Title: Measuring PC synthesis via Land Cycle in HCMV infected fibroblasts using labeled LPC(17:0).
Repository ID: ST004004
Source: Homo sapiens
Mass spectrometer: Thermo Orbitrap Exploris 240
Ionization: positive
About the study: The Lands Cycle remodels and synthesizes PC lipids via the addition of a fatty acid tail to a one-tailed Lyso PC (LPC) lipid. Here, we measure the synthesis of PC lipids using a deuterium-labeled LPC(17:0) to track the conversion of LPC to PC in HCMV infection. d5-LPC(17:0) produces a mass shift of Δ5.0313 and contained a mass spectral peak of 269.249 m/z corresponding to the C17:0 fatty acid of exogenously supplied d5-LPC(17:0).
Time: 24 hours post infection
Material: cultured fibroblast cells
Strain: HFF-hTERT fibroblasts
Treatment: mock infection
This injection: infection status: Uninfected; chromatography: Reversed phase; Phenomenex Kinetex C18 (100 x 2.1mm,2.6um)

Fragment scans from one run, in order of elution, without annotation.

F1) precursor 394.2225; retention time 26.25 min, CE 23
m/z = 189.7854; 196.8116; 332.7190
Int. = 96.7; 95.5; 100.0

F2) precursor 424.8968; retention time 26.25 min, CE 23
m/z = 59.0879; 64.9684; 92.9177; 113.0213; 121.8339; 192.0621; 202.0890; 289.1593
Int. = 47.9; 59.9; 55.1; 51.6; 52.7; 55.5; 100.0; 58.0

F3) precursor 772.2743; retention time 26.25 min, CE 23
m/z = 80.9479; 96.6771; 105.8420; 153.6387; 156.1280; 175.5659; 202.0889; 202.3913; 215.2824; 294.6120
Int. = 71.5; 52.7; 52.9; 53.2; 49.0; 48.9; 100.0; 51.1; 58.0; 60.7

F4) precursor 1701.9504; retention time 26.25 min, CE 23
m/z = 196.2215; 202.0889; 227.6649; 235.6129; 349.8323; 401.7888; 645.4288; 826.1298; 1090.0796
Int. = 55.8; 100.0; 55.8; 59.7; 56.8; 60.9; 67.1; 70.4; 59.7

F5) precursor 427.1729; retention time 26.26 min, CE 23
m/z = 61.9761; 65.0884; 111.1290; 141.9414; 190.9521; 417.3020; 420.7379; 427.1721
Int. = 14.0; 13.3; 16.8; 16.0; 14.0; 16.2; 14.5; 100.0

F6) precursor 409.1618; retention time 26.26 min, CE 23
m/z = 67.9822; 80.9976; 83.9221; 110.9404; 126.9626; 154.0995; 171.8039; 293.0144; 306.3474; 409.1603
Int. = 20.8; 22.1; 21.8; 22.7; 19.7; 22.2; 24.5; 23.2; 21.7; 100.0

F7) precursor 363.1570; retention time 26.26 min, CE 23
m/z = 183.8875; 184.9645; 233.0546; 276.2791; 363.1563
Int. = 21.0; 19.8; 44.2; 18.6; 100.0

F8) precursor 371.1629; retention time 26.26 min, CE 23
m/z = 51.9244; 52.9696; 73.0467; 75.0108; 100.9963; 140.9100; 213.1456; 285.0104; 355.0698; 371.1633
Int. = 19.6; 17.8; 24.3; 16.9; 19.7; 17.7; 16.0; 18.3; 100.0; 45.2

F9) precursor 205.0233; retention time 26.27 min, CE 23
m/z = 88.9782; 125.0950; 205.0229
Int. = 26.4; 9.2; 100.0

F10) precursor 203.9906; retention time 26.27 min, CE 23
m/z = 47.9972; 173.1948; 203.9903
Int. = 14.7; 14.8; 100.0

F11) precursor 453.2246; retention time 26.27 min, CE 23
m/z = 66.9188; 114.9387; 152.1068; 159.1468; 240.9610; 278.8414; 453.2256
Int. = 29.5; 31.6; 27.4; 30.8; 26.6; 31.5; 100.0

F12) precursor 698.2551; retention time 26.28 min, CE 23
m/z = 131.0015; 141.8398; 225.0423; 239.0954; 295.1028; 335.0977; 339.3167; 369.1219; 385.6656; 440.9851
Int. = 46.7; 49.9; 53.5; 62.5; 80.5; 50.0; 45.2; 100.0; 44.8; 51.3
